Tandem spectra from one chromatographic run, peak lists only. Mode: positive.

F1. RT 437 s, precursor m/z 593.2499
strong, >25% | 533.578	534.580
medium, 5-25% | 204.246	301.253	459.522	460.511	461.516	535.594	564.573	565.630
weak, <5% | 531.553

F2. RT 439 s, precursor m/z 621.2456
strong, >25% | 561.591	562.593
medium, 5-25% | 533.580	563.595	593.636	594.641
weak, <5% | 475.500

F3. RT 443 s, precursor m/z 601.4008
strong, >25% | 119.084	131.084	145.099	157.103	159.118	165.091	203.144	211.146	221.154	313.217	340.237	352.238	512.240	539.225
medium, 5-25% | 133.100	147.083	222.158	287.201

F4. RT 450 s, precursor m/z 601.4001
strong, >25% | 119.086	135.085	157.102	159.112	165.094	203.144	209.132	221.153	247.165	287.201	299.198	313.210	340.238	440.292	491.351
medium, 5-25% | 163.111	171.117	183.120

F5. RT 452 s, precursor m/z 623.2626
strong, >25% | 545.253	546.256	573.250	605.275	606.279
medium, 5-25% | 455.987	475.987	477.994	540.002	547.260	558.018	564.270	574.253	607.280	621.279
weak, <5% | 459.220	563.264	591.262

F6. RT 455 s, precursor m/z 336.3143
strong, >25% | 95.082	109.099	301.290	319.296
medium, 5-25% | 91.051	97.058	105.067	107.082	110.100	111.110	119.082	121.100	133.102	135.113	149.131	249.223	294.316	320.308

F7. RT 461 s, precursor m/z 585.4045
strong, >25% | 107.084	119.084	121.099	131.084	133.101	143.084	145.101	157.101	159.116	183.117	185.134	195.117	209.135	223.146	352.241	491.351	504.359	505.358

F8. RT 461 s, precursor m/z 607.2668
strong, >25% | 547.274	548.277
medium, 5-25% | 447.222	460.229	461.235	462.238	505.230	549.277
weak, <5% | 575.265

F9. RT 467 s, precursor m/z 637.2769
strong, >25% | 545.257	546.258	573.251	605.278	606.280
medium, 5-25% | 503.243	535.270	547.258	563.266	564.267	574.253	607.282
weak, <5% | 459.222	536.276	577.283

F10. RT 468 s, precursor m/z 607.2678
strong, >25% | 547.276	548.278
medium, 5-25% | 460.229	461.236	549.277

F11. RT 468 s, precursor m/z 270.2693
strong, >25% | 230.131

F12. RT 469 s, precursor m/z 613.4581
strong, >25% | 548.276	549.276	550.279	609.297	610.300
medium, 5-25% | 261.218	335.258	461.227	462.234	463.236	547.270	551.285	578.273	608.297	611.302
weak, <5% | 333.252	521.431	582.302

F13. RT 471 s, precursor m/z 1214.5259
strong, >25% | 607.293	608.302
medium, 5-25% | 477.387	478.396	547.267	609.299	754.540
weak, <5% | 445.370	720.546	755.555

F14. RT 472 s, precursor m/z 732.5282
strong, >25% | 262.255	280.265	298.277	534.491	552.497	553.501
medium, 5-25% | 133.100	184.075	245.230	250.254	263.249	272.260	281.269	299.280	316.285	516.471	535.490	570.513

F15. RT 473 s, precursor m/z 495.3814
strong, >25% | 101.069	139.075	289.284	319.305	347.326	348.333	362.202	417.370	445.368	446.378	477.387
medium, 5-25% | 183.063	189.125	221.145	373.314	389.364	419.253	478.409

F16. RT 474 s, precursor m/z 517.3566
strong, >25% | 124.085	361.197	362.197	417.253	418.257	473.317
medium, 5-25% | 125.079	149.022	249.073	305.129	363.200	419.256	474.332
weak, <5% | 127.069	306.136	515.363

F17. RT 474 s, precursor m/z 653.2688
strong, >25% | 579.261	580.268	594.289
medium, 5-25% | 465.234	466.228	480.255	481.268	503.243	504.249	535.269	536.284	561.247	581.277	593.260	595.279	621.269
weak, <5% | 492.218

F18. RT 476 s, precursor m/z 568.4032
strong, >25% | 105.069	119.085	131.084	133.100	143.084	145.101	157.100	159.117	169.102	173.132	183.118	185.132	195.116	197.134	209.133	211.150	223.150	476.365

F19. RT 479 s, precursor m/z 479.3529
strong, >25% | 153.055	419.353
medium, 5-25% | 125.059	151.075	163.079	165.092	177.091	191.109	205.125	219.139	233.156	237.153	251.167	265.183	279.197	293.213	321.246	420.359

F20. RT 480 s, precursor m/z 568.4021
strong, >25% | 105.070	119.085	121.101	133.099	143.087	145.100	157.101	158.107	159.114	183.118	197.133	209.133	211.150	223.150	225.166	235.148	237.167	476.366

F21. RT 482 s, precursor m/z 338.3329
strong, >25% | 95.083	97.095	100.074	107.084	109.099	111.085	114.091	121.100	125.095	135.116	296.331	303.305	304.307	321.317
medium, 5-25% | 93.067	149.132	254.275	322.318

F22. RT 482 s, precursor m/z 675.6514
strong, >25% | 303.305	321.316	338.344	339.346
medium, 5-25% | 97.098	100.074	111.110	114.091	121.100	135.116	304.308	322.318
weak, <5% | 95.083	109.100	149.132	268.264

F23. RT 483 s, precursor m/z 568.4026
strong, >25% | 105.066	119.085	131.084	133.099	143.085	145.100	147.116	157.101	169.101	171.118	173.135	185.131	195.118	197.132	209.132	211.146	323.232	338.258

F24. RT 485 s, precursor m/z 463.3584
strong, >25% | 139.074	301.292	319.298	347.331	399.356	417.373	418.374	445.368	446.373
medium, 5-25% | 125.059	151.073	177.092	320.300	345.313	348.334	373.313	403.357	427.353

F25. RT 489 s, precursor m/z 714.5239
strong, >25% | 262.255
medium, 5-25% | 250.256	263.258	280.265	516.476

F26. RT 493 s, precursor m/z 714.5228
strong, >25% | 262.255	263.259	603.535
medium, 5-25% | 234.220	245.226	250.243	277.177	280.265	341.297	505.210	516.478	517.470	518.491	534.482	589.444
weak, <5% | 109.101	145.097	187.139

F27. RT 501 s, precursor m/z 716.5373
strong, >25% | 282.281	536.501	537.504
medium, 5-25% | 247.242	264.266	272.261	283.284	518.495	519.487	538.506
weak, <5% | 121.098	265.265	554.512

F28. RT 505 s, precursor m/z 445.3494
strong, >25% | 107.084	121.098	139.075	140.074	151.072	165.083	307.298	417.375
medium, 5-25% | 95.081	97.098	109.088	111.075	124.050	137.063	203.105	233.226	289.283	418.373

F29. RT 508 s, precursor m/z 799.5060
strong, >25% | 519.286	521.302	522.318
medium, 5-25% | 121.100	135.111	335.245	337.278	520.300
weak, <5% | 243.086

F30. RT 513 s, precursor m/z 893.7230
strong, >25% | 165.092	429.368	430.373
medium, 5-25% | 149.093	163.108	191.106	205.122	219.138	233.152	247.170	275.201	303.231	411.355
weak, <5% | 166.091	177.091	289.214	317.241	431.383

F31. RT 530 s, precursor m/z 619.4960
strong, >25% | 95.084	261.228	335.258	341.308	342.303	455.984	477.987	540.013	601.532
medium, 5-25% | 121.101	192.074	229.920	290.946	311.940	336.274	393.968	413.986	558.033

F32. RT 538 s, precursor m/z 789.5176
strong, >25% | 165.113	184.074	251.799	307.184	475.321	511.327	519.290	520.294	533.304	636.407	699.089
medium, 5-25% | 280.267	337.289	522.312	608.564

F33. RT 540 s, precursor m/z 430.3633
strong, >25% | 136.089	165.092
medium, 5-25% | 109.101	121.060	163.116	164.085	166.095	177.091	191.116	203.143	205.130	206.135	219.145	220.148	247.169	261.182	303.234

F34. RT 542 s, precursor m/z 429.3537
strong, >25% | 165.092	177.093	191.109	205.124
medium, 5-25% | 136.090	137.097	145.105	149.097	163.111	164.086	178.124	187.113	201.132	206.131	219.142	233.155	247.180	373.312

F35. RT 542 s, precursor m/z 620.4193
strong, >25% | 160.051	165.092	192.078
medium, 5-25% | 193.079	540.005
weak, <5% | 161.053	166.092

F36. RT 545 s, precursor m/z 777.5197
strong, >25% | 497.311	521.309	522.309
medium, 5-25% | 97.028	243.085	313.275	337.278	498.317	499.332	523.318
weak, <5% | 123.108	475.333

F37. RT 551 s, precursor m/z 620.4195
strong, >25% | 192.162
medium, 5-25% | 160.121	165.165	193.171	264.927	335.413	603.810
weak, <5% | 540.226

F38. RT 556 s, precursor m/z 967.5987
strong, >25% | 967.596
medium, 5-25% | 347.079	683.330	684.336	687.361	688.370	805.544
weak, <5% | 127.032	203.047	337.262	341.293	405.120	521.287	522.284	525.319	685.334	689.369	806.559

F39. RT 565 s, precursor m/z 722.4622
strong, >25% | 439.184	495.245	496.245	551.307	607.359	608.368	685.410
medium, 5-25% | 327.070	383.131	384.141	440.185	552.307	663.425	664.428	686.411

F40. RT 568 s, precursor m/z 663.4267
strong, >25% | 495.243	496.245	551.304	552.306
medium, 5-25% | 383.129	439.186	440.193	497.248	553.307	607.369	608.359
weak, <5% | 660.494

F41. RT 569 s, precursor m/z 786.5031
strong, >25% | 124.080
medium, 5-25% | 123.086	125.080	495.243	551.300	552.310	607.362
weak, <5% | 439.184

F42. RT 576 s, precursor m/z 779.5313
strong, >25% | 523.305	779.536
medium, 5-25% | 313.260	497.283	667.421
weak, <5% | 339.269	498.293	524.320

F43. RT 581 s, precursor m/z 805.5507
strong, >25% | 521.289	805.548
medium, 5-25% | 522.293	525.317	526.321	803.560
weak, <5% | 203.049	243.067	337.260	338.266	341.282	343.299	499.302	523.284	801.532	802.544

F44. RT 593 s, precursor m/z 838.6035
strong, >25% | 838.603
weak, <5% | 101.069	124.085	204.042	206.051	207.064	222.049	257.208	295.189	500.290	658.548	677.567	818.588	834.832	835.630	835.860	836.636	836.856

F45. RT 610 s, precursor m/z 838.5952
strong, >25% | 838.601
weak, <5% | 124.080	203.044	222.057	223.052	500.307	615.473	666.404	676.545	677.550	810.419	818.558	819.574	834.848	835.861	836.607	836.873

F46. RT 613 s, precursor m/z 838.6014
strong, >25% | 838.602
weak, <5% | 110.071	115.074	124.078	222.052	272.099	313.281	337.269	500.292	501.294	603.490	615.474	658.561	676.562	704.461	818.551	819.557	836.854

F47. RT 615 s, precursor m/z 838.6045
strong, >25% | 838.605
weak, <5% | 124.080	133.094	204.045	206.054	222.048	500.302	501.289	575.478	613.453	615.479	616.461	659.554	818.563	834.862	835.668	835.852	836.869

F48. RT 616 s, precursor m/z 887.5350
strong, >25% | 887.533
medium, 5-25% | 459.197	515.223	533.236	575.238	593.250	827.519	828.517
weak, <5% | 460.207	473.212	487.227	516.223	534.240	547.244	576.240	594.258	609.255	809.500

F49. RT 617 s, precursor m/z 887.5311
strong, >25% | 887.531
medium, 5-25% | 575.240	593.251	827.517	828.516
weak, <5% | 459.205	460.203	461.216	473.210	487.231	515.220	517.236	533.234	547.236	576.247	592.235	594.254	609.248

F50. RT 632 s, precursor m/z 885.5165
strong, >25% | 473.212	515.220	575.240	885.516
medium, 5-25% | 459.200	460.205	474.217	487.225	516.223	547.245	576.243	825.501	826.498
weak, <5% | 461.209	488.237	503.215	543.223	548.244

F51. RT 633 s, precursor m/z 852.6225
strong, >25% | 852.618
medium, 5-25% | 850.881
weak, <5% | 297.089	690.574	735.056	848.854	849.842

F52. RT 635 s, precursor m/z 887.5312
strong, >25% | 473.211	515.221	516.228	575.240	576.246
medium, 5-25% | 459.199	460.203	474.212	487.228	488.234	517.226	547.240	577.241	885.517	887.523
weak, <5% | 461.211	543.212	548.245

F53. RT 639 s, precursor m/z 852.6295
strong, >25% | 852.619
medium, 5-25% | 850.867
weak, <5% | 500.288	672.568	743.323	837.316	849.877

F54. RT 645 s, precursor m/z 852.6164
strong, >25% | 852.617
medium, 5-25% | 690.554	850.873
weak, <5% | 142.116	500.297	507.316	528.253	672.554	850.597

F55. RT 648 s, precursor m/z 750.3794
strong, >25% | 709.350	710.355	711.353
medium, 5-25% | 693.318	712.354

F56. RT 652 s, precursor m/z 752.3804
strong, >25% | 709.354	710.359	711.357	712.353
medium, 5-25% | 191.103	505.202	693.321
weak, <5% | 653.293

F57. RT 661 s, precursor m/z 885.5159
strong, >25% | 547.211	548.212	606.222	607.231	608.232
medium, 5-25% | 549.219	579.238	609.239	857.518
weak, <5% | 580.240

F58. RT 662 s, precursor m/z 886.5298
strong, >25% | 547.211	548.211	606.223	607.227	608.233
medium, 5-25% | 473.178	549.223	579.237	609.234
weak, <5% | 519.212

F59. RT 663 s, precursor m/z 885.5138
strong, >25% | 547.209	548.214	606.222	607.228	608.234
medium, 5-25% | 579.239	609.238
weak, <5% | 549.217	580.238	857.522

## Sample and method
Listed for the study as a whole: Solanum lycopersicum, Capsicum annuum, Solanum umbelliferum
Instrument: micrOTOF-Q II
Material: stem
Extract: ethyl acetate:methanol:water 2:2:1
Dataset: 3D Nightshades MTQ
